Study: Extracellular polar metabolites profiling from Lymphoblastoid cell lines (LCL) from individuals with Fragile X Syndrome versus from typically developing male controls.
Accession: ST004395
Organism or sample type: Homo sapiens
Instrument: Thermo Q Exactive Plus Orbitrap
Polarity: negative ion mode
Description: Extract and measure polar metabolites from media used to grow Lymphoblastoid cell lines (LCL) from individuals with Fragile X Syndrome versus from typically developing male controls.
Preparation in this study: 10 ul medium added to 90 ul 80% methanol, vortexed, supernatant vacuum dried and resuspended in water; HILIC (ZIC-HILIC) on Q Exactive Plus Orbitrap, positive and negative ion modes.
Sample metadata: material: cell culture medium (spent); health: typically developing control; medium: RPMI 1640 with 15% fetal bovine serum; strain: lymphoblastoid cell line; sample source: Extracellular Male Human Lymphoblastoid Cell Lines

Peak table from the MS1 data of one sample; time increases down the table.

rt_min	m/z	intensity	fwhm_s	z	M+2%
11.59	285.155	2.5e5	21	-	-
11.59	110.035	2.2e5	47	-	-
11.59	160.062	9.2e4	61	-	-
11.59	135.066	6.8e4	34	-	-
11.59	137.046	6.0e4	7	-	-
11.59	319.092	5.7e4	16	-	-
11.59	155.035	5.4e4	32	-	-
11.59	118.003	5.3e4	13	-	-
11.59	203.057	5.0e4	44	-	-
11.59	141.091	4.6e4	44	-	-
11.62	96.976	1.3e5	38	-	-
11.62	189.072	7.7e4	26	-	-
11.62	110.043	6.6e4	25	-	-
11.62	132.019	6.0e4	9	-	-
11.62	142.040	5.4e4	23	-	-
11.62	176.082	4.9e4	16	-	-
11.64	216.060	8.8e4	31	-	-
11.64	238.127	4.9e4	60	-	-
11.67	131.089	7.2e4	17	-	-
11.67	164.071	6.0e4	44	-	-
11.67	265.148	5.8e4	66	-	-
11.69	147.029	1.8e5	13	-	-
11.69	159.893	4.8e4	88	-	-
11.74	129.018	1.5e5	19	-	-
11.76	123.019	1.7e5	83	-	-
11.76	94.003	8.9e4	9	-	-
11.76	151.061	6.0e4	19	-	-
11.76	94.040	5.0e4	9	-	-
11.76	76.003	4.9e4	6	-	-
11.81	121.028	2.8e5	67	-	-
11.84	193.072	8.6e4	32	-	-
11.84	143.035	7.0e4	10	-	-
11.84	220.083	5.0e4	3	-	-
11.88	156.894	5.5e4	86	-	-
11.91	143.107	2.7e5	10	-	-
11.91	290.088	2.0e5	29	1	-
11.91	131.089	6.8e4	70	-	-
11.93	136.050	3.9e5	31	1	-
11.93	158.071	7.6e4	20	-	-
11.93	185.046	6.3e4	10	-	-
